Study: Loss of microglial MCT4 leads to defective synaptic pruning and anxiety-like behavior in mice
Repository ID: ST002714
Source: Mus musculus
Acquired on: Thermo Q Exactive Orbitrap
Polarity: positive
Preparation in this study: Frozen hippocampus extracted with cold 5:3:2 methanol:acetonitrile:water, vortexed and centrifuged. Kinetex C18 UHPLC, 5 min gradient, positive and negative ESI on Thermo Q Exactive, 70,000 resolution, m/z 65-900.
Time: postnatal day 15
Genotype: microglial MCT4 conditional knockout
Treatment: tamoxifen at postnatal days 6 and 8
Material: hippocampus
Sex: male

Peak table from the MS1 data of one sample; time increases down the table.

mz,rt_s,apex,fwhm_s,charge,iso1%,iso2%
253.008,58,5.4e4,6,-,-,-
99.081,58,4.6e4,22,-,-,-
386.047,58,4.3e4,8,-,-,-
110.016,59,1.7e5,4,-,-,-
182.977,59,8.8e4,15,-,-,-
229.155,59,8.0e4,7,-,-,-
121.966,59,7.3e4,20,-,-,-
189.007,59,6.9e4,6,-,-,-
144.957,59,5.0e4,7,-,-,-
100.051,59,4.8e4,11,-,-,-
213.053,59,4.4e4,3,-,-,-
222.023,59,4.3e4,4,-,-,-
115.979,59,4.3e4,5,-,-,-
147.990,59,4.1e4,6,-,-,-
159.962,59,3.7e4,11,-,-,-
182.962,59,3.4e4,2,-,-,-
176.038,59,4.6e5,6,-,-,-
153.998,59,2.2e5,52,-,-,-
183.986,59,1.1e5,2,-,-,-
252.990,59,8.2e4,6,-,-,-
236.957,59,7.4e4,17,-,-,-
197.985,59,5.6e4,6,-,-,-
112.520,59,5.6e4,12,-,-,-
230.034,59,5.4e4,5,-,-,-
133.545,59,4.9e4,4,-,-,-
242.158,59,4.6e4,3,-,-,-
201.991,59,4.1e4,2,-,-,-
135.992,59,4.0e4,3,-,-,-
107.529,59,6.5e4,11,-,-,-
136.931,59,4.4e4,22,-,-,-
94.065,59,4.0e4,5,-,-,-
113.031,60,5.9e4,4,-,-,-
241.027,60,4.7e4,5,-,-,-
314.091,61,9.8e4,2,-,-,-
100.014,61,5.0e4,5,-,-,-
194.118,61,4.0e5,5,1,16,-
153.066,61,1.3e5,5,-,-,-
219.988,61,7.0e4,10,-,-,-
122.036,61,6.1e4,3,-,-,-
132.048,61,5.4e4,47,-,-,-
